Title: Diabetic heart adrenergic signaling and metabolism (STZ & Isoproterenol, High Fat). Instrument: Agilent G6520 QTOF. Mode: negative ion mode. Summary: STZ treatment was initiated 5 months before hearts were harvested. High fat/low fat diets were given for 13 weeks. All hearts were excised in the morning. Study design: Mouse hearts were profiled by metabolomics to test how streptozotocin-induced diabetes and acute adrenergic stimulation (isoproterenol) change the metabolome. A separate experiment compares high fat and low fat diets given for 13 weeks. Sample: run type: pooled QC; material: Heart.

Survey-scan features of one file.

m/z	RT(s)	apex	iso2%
677.066	1191	1.1e3	-
257.913	1191	1.0e3	-
348.900	1191	9.8e2	-
197.948	1191	8.2e2	-
198.945	1192	4.1e3	-
258.910	1192	3.2e3	-
366.914	1192	3.1e3	24
287.938	1192	2.1e3	-
289.936	1192	1.3e3	-
455.080	1195	2.5e3	-
292.879	1195	2.4e3	-
214.904	1195	1.5e3	-
196.895	1195	1.1e3	-
312.893	1195	1.1e3	-
489.260	1195	8.7e2	-
234.911	1196	2.8e3	-
174.949	1196	1.2e3	-
364.876	1196	1.2e3	-
268.890	1196	1.0e3	-
233.914	1197	3.1e3	-
234.913	1197	2.6e3	-
643.094	1197	1.2e3	-
208.925	1198	4.4e3	-
210.921	1198	2.1e3	-
336.885	1198	1.9e3	-
580.025	1198	1.4e3	-
310.889	1198	1.3e3	-
116.953	1198	8.5e2	-
293.878	1198	8.4e2	-
155.939	1199	8.3e2	-
174.946	1200	1.2e3	-
156.937	1200	9.7e2	-
487.265	1201	1.0e3	-
230.987	1203	3.4e3	-
304.048	1203	2.4e3	-
693.948	1203	8.9e2	-
245.001	1204	4.4e3	-
262.993	1204	1.7e3	-
461.253	1204	1.1e3	-
449.275	1204	8.9e2	-
275.208	1204	8.2e2	-
513.025	1205	1.3e3	-
135.039	1206	8.3e2	-
419.972	1207	3.2e3	-
421.968	1207	1.6e3	-
423.014	1207	1.5e3	-
435.048	1207	1.4e3	-
441.953	1207	1.2e3	-
527.987	1207	1.1e3	-
775.029	1207	8.7e2	-
561.957	1208	3.9e3	-
428.035	1208	3.4e3	-
360.060	1208	3.3e3	-
435.052	1208	1.5e3	-
701.080	1208	1.4e3	-
657.941	1208	1.2e3	-
386.003	1208	1.1e3	-
705.131	1208	8.2e2	-
450.014	1209	3.7e3	-
390.005	1209	1.7e3	-
737.057	1209	1.7e3	-
372.037	1209	1.3e3	-
432.001	1209	1.1e3	-
383.044	1209	9.6e2	-
1078.102	1209	9.6e2	-
439.036	1209	9.0e2	-
1084.109	1209	8.4e2	-
753.050	1210	2.8e3	-
576.055	1210	2.7e3	-
1062.129	1210	2.5e3	25
516.034	1210	1.8e3	-
1040.145	1210	1.7e3	-
509.979	1210	1.6e3	-
730.095	1210	1.4e3	-
653.117	1210	1.4e3	-
639.935	1210	1.3e3	30
384.991	1210	1.3e3	-
517.018	1210	1.1e3	-
696.097	1210	9.3e2	-
704.127	1211	3.0e3	-
150.972	1211	1.9e3	-
717.062	1211	1.5e3	-
192.981	1211	1.4e3	-
581.960	1211	1.1e3	-
707.116	1211	1.0e3	-
256.226	1211	8.2e2	-
588.054	1212	1.9e3	-
835.025	1212	9.9e2	-
851.005	1212	8.9e2	-
485.968	1213	2.3e3	-
813.049	1213	1.7e3	-
312.878	1214	2.5e3	-
604.049	1214	2.3e3	-
459.034	1214	2.2e3	-
585.951	1214	1.9e3	-
529.974	1214	9.7e2	-
459.983	1215	3.4e3	-
683.931	1215	1.0e3	-
601.923	1215	1.0e3	-
583.945	1215	9.2e2	-
